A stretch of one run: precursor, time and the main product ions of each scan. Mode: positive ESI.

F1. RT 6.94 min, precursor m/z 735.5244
- over 25%: 735.523
- up to 25%: 732.572,732.792,286.194,481.150,133.087,314.127,731.550,343.273,619.897,105.067,521.288,697.427,193.077,613.900,718.919,576.918,228.122,724.414,380.177,172.995,225.840,489.293,691.082,379.082,478.704,278.020,427.209,530.330,732.512,443.183,699.405,609.379,702.391,393.242,675.334

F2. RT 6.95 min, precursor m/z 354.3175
- over 25%: 354.322,331.302
- up to 25%: 113.076,177.123,264.248,296.045,180.174,121.102,97.091,237.160,313.288,125.127,332.301,314.295,332.215,336.300,333.348,230.881,311.215,352.344,183.089,80.945

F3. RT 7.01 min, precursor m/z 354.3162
- over 25%: 354.321,331.301,313.295
- up to 25%: 179.140,334.213,352.316,227.134,204.999,145.099,149.140,335.295,131.926,140.070,89.037,197.176,336.321,295.291,319.006,332.305,239.214,103.059,296.309,228.113,192.175,337.252,131.094

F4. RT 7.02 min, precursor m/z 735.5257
- over 25%: 735.517
- up to 25%: 733.502,471.231,529.192,179.117,101.062,733.245,697.352,501.336,733.441,725.835,131.068,363.232,571.438,241.163,229.078,414.924,215.203,649.456,497.333,147.100,173.146,289.197,139.004,191.129,523.164,460.283,575.882,626.944,319.188,693.480,732.547,307.069,703.436,259.194,434.211

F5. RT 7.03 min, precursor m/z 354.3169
- over 25%: 331.302,354.320,332.308,313.299
- up to 25%: 228.114,97.038,311.339,113.078,111.060,149.093,352.360,153.105,331.341,107.048,331.243,336.830,302.027,135.821,334.173,267.295

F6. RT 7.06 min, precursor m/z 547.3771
- over 25%: 298.348,545.399,133.083,185.187,273.241
- up to 25%: 229.215,171.174,133.064,452.281,175.149,315.159,504.253,171.107,538.505,544.017,132.074,287.262,177.104,192.135,249.170,115.073,444.338,178.102,196.005,297.191,401.248,544.430,185.167,296.321,318.257,526.991

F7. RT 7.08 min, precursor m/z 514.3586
- over 25%: 373.226,161.120,311.259,216.215,221.163,277.171,267.139,497.043,87.082,171.171,312.258,191.136,89.051,465.276,419.348,147.097,397.206,475.216,243.172,382.193,107.071,500.369,472.226,258.131,287.094,223.900,99.078,252.178,429.212,465.233,302.187,413.211,420.261,461.254,215.199,447.258

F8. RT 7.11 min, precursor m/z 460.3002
- over 25%: 460.303,351.199
- up to 25%: 297.085,221.138,179.000,457.803,351.706,181.124,223.063,425.068,347.254,243.084,211.094,281.191,103.073,378.228,207.035,299.066,438.274,205.154,411.334,458.338,297.182,403.238,248.986,335.255,371.107,439.368,338.098,285.009,391.227,373.222,457.347

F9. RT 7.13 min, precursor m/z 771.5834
- over 25%: 771.576,229.215,175.135,281.168,131.101,273.240
- up to 25%: 103.036,288.275,147.097,282.191,423.262,216.198,230.216,159.144,200.170,243.117,298.739,446.251,677.369,274.052,317.261,528.316,435.351,532.219,465.377,337.179,583.282,455.315,717.371,189.147,274.230,420.868,179.022,261.161,281.190,426.925

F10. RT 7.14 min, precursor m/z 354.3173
- over 25%: 354.316,331.303,107.050
- up to 25%: 338.330,313.293,131.087,161.115,75.022,129.076,134.070,155.120,322.303,332.310,99.061,260.047,332.292,228.137,228.186,314.282,167.160,295.259,331.740,157.927

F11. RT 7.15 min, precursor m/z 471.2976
- over 25%: 391.336,195.123,392.345
- up to 25%: 177.106,133.085,330.238,412.849,189.022,286.285,179.124,193.132,81.031,147.055,354.227,215.198,393.354,427.297,229.212,371.242,361.299,395.955,436.199,377.220,323.869,444.252,469.366,250.175

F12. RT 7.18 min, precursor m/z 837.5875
- over 25%: 837.588,835.574
- up to 25%: 835.651,834.657,721.498,596.362,766.525,428.697,554.258,133.089,631.204,646.432,732.449,549.834,715.460,441.217,702.887,384.208,721.383,539.349,722.510,793.526,457.353,535.399,489.361,630.203,518.338,567.958,822.483,571.318,598.908,371.257,467.136,383.118,693.980,719.485

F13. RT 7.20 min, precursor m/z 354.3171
- over 25%: 354.317,331.300
- up to 25%: 352.353,314.308,333.306,332.313,237.222,117.064,228.123,285.200,285.255,85.098,122.101,215.904,150.101,291.208,249.258,256.134,338.336,135.084,216.202,334.227,267.254,310.285,313.296,102.028,251.277,333.389,310.356,311.273,228.101,331.948,332.772

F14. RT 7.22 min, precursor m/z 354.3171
- over 25%: 354.320,331.300
- up to 25%: 332.303,313.289,308.913,229.205,115.076,101.041,149.080,331.337,117.088,214.158,182.199,241.219,313.333,161.096,219.032,117.069,311.280,314.293,267.244,336.310,148.086,297.253,333.311,352.188,331.162

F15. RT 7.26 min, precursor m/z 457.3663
- over 25%: 440.361,439.354,421.350,109.101,235.169,441.357,221.189,195.145,233.185,237.184,175.112,95.085,163.151,189.126,135.096,149.097,150.132,127.147,111.113,259.246,403.244,139.074,262.223,229.212
- up to 25%: 109.071,99.040,179.111,94.068,101.059,247.196,202.164,249.153,249.182,149.133,161.129,177.130

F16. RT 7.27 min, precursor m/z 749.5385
- over 25%: 749.534
- up to 25%: 747.523,691.351,746.486,229.213,692.374,389.296,427.256,747.351,727.440,228.113,715.981,224.086,449.276,608.291,205.999,158.959,461.227,457.338,633.453,578.327,747.471,451.182,572.374,677.474,678.518,691.042,543.391,215.204,641.306,705.408,715.945,719.952,745.565,473.243,590.325

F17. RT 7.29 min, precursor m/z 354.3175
- over 25%: 354.320,331.301
- up to 25%: 131.092,332.296,313.293,208.820,269.769,90.044,97.046,335.340,241.156,336.298,147.079,283.273,114.079,169.190,111.065,204.127,251.212,117.074,225.199,222.810,167.124,295.276,333.302,349.310,349.282,352.341,300.026,333.330

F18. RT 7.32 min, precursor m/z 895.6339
- over 25%: 895.632
- up to 25%: 893.616,190.082,297.038,262.011,495.902,269.124,722.514,395.259,194.051,777.654,445.272,892.728,422.864,228.115,603.401,815.497,277.096,686.458,835.345,379.848,804.271,892.172,627.921,719.334,894.132,411.134,712.456,827.565,478.827,545.396,431.187,699.299,253.103,879.658,855.040

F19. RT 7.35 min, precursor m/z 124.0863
- over 25%: 124.086
- up to 25%: 115.963,116.968

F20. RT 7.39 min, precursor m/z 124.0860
- over 25%: 124.086
- up to 25%: 115.961

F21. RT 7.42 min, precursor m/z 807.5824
- over 25%: 807.583
- up to 25%: 529.780,245.204,787.431,804.536,805.656,228.114,189.150,425.315,708.330,804.500,750.534,463.279,212.240,396.851,461.772,415.160,801.542,794.120,266.798,661.455,685.429,623.500,690.449,140.058,232.107,727.440,334.116,610.566,680.443,453.224,770.429,683.460,743.493,295.069,612.478

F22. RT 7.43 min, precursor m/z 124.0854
- over 25%: 124.084
- up to 25%: 115.961

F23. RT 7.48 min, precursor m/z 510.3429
- over 25%: 510.341,133.088
- up to 25%: 157.121,221.139,229.221,297.184,407.911,203.137,117.090,249.162,265.187,131.075,89.064,147.104,278.821,265.158,377.210,87.040,493.301,87.079,433.235,397.906,205.027,113.060,177.114,192.127,201.942,428.959,197.188,263.183,427.332,426.946,199.130,235.151

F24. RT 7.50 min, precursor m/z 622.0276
- over 25%: 622.027
- up to 25%: 620.385,226.896,171.950,619.457,618.454,620.442,101.060,477.280,478.342,501.976,273.242,443.299,577.283,145.119,217.183,292.923,439.289,228.119,216.981,437.248,348.984,255.203,269.937,272.205,185.116,516.003,290.923,554.353,117.093,289.008,477.973,540.006,551.258,334.939,176.989

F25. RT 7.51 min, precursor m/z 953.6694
- over 25%: 953.671
- up to 25%: 750.077,616.424,761.407,738.467,783.023,895.272,783.496,951.579,907.624,303.931,578.765,582.560,805.522,849.538,599.446,550.605,657.026,391.343,951.679,944.361,858.916,936.369,622.379

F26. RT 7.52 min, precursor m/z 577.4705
- over 25%: 145.121
- up to 25%: 125.133,566.622,133.088,117.089,520.320,217.179,291.228,356.773,326.376,557.398,236.848,367.243,527.611,131.094,575.365,526.132,414.670,533.742,574.393,524.108,361.058,575.436,528.215,341.208

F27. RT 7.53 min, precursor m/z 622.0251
- over 25%: 622.029
- up to 25%: 292.914,224.880,103.078,191.130,117.095,620.396,155.106,618.435,215.165,287.945,319.229,183.170,270.252,319.171,555.876,89.059,294.210,265.942,391.214,253.842,85.098,496.238,578.370,531.250,619.387,602.535,226.210,316.947,512.709,582.972,475.996,169.178,289.946,619.457,290.929

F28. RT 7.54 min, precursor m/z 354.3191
- over 25%: 354.318,331.306
- up to 25%: 332.306,313.287,333.308,85.103,129.074,349.325,113.080,311.282,159.110,153.091,117.073,157.050,131.089,114.080,336.300,77.004,111.114,170.097,95.083,135.084,267.252,319.274,189.128,257.231,167.124,145.104,314.301,157.139,169.128,332.238,350.308

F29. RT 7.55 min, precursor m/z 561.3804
- over 25%: 561.377,559.418
- up to 25%: 206.147,109.971,133.085,520.076,371.086,229.215,279.203,513.366,205.149,558.916,189.107,185.187,363.232,356.232,161.120,229.190,522.360,186.198,251.183,512.990,365.292,244.231,101.059,177.146,248.078,287.254,391.244,494.287,397.239,147.101,219.159,514.263,307.218,396.261

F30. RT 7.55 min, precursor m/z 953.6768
- over 25%: 953.675,951.655
- up to 25%: 738.962,716.949,929.796,799.990,951.182,200.008,514.801,694.432,481.383,417.179,720.441,633.919,757.186,888.907,895.601,522.331,696.469,917.047,172.181,338.847,456.275,764.514,777.416,860.376,904.420,950.731,828.598,493.956,795.328,910.640,950.697,725.444,940.226,477.251

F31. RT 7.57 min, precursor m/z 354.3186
- over 25%: 354.318,331.298
- up to 25%: 332.304,135.082,313.289,295.277,99.057,195.207,109.045,333.285,113.079,145.097,343.161,228.128,155.014,98.104,99.078,289.259,320.010,352.313,349.311,271.246,256.147,251.107,314.297,331.087,313.892,311.874

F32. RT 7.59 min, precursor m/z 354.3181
- over 25%: 331.299,354.317,332.303
- up to 25%: 313.291,147.082,314.292,333.296,267.248,295.274,206.038,352.356,99.061,107.050,131.086,175.115,310.870,127.067,209.167,271.242,148.079,145.100,140.088,196.956,201.171,226.797,349.306,111.058,127.095,113.080,158.098,336.305,233.193,234.190,311.196,315.295,162.954

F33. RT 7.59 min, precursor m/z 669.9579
- over 25%: 669.954,133.085,177.110
- up to 25%: 89.059,377.212,333.190,667.475,661.934,221.139,313.305,662.444,366.264,667.982,661.446,383.310,433.254,210.114,199.126,419.261,288.186,413.288,387.224,485.353,662.146,658.368

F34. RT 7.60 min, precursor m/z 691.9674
- over 25%: 689.484,667.395,144.075,269.271,286.861,519.697,536.304,199.144,147.102,317.218,464.298,314.000,449.769,585.233,133.083,173.117,87.042,635.961,313.322,691.967,309.277,350.236,639.339,221.132,101.064,229.141,421.235,485.274,544.332,659.002,348.924,650.006,284.960

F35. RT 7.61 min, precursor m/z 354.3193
- over 25%: 354.315,331.301,332.304
- up to 25%: 313.289,99.059,147.083,333.304,129.071,295.275,113.070,143.087,194.132,131.089,117.062,135.079,315.306,349.288,289.264,77.005,168.182,97.046,265.232,349.410,123.115,93.067,197.164,333.721,301.186,185.148,188.092,350.318,149.189,229.861

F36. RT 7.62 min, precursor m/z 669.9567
- over 25%: 669.948,273.245,667.438,529.273,199.089,155.178,461.280,606.384,628.395,647.389,419.262,126.083,474.298,263.172,406.116,661.960,667.590,629.220,135.090,283.181,304.847,128.155,645.659,271.255,579.329,212.051,437.795,645.878,473.351,645.361

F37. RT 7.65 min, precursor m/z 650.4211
- over 25%: 650.420,647.464,648.448,647.933,117.083,393.211,584.387
- up to 25%: 461.826,278.217,625.430,310.176,115.110,133.083,239.130,371.159,155.096,617.404,156.980,617.924,281.047,399.176,567.387,422.833,427.155,648.492,254.004,611.029,195.114,218.042,283.259,455.722,608.438,608.976,331.181,647.354,99.113

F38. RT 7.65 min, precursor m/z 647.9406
- over 25%: 529.280,618.421,185.190,606.398,608.391,110.066,243.026,594.172,177.111,226.108,563.152,647.944,217.110,584.372,377.199,103.073,97.099,359.018,228.122,159.096,527.807,182.133,487.368,273.237,349.181,444.243,618.386,622.427,566.407,133.079,339.246,644.052,221.147,607.406,585.428,604.612

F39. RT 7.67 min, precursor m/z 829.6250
- over 25%: 173.153,115.110,231.193
- up to 25%: 289.235,829.627,347.282,232.197,174.156,117.090,233.176,101.093,159.136,249.203,217.178,290.238,307.235,175.135,116.114

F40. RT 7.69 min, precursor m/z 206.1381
- over 25%: 206.135
- up to 25%: 189.130,188.130,76.060,171.120,170.123,190.105,170.099,175.108

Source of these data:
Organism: Homo sapiens
MS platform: maXis
Study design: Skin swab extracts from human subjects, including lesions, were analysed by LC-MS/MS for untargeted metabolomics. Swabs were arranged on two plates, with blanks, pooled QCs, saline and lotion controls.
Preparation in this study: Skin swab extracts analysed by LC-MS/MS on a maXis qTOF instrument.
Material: skin swab extract
Study: skin swabs
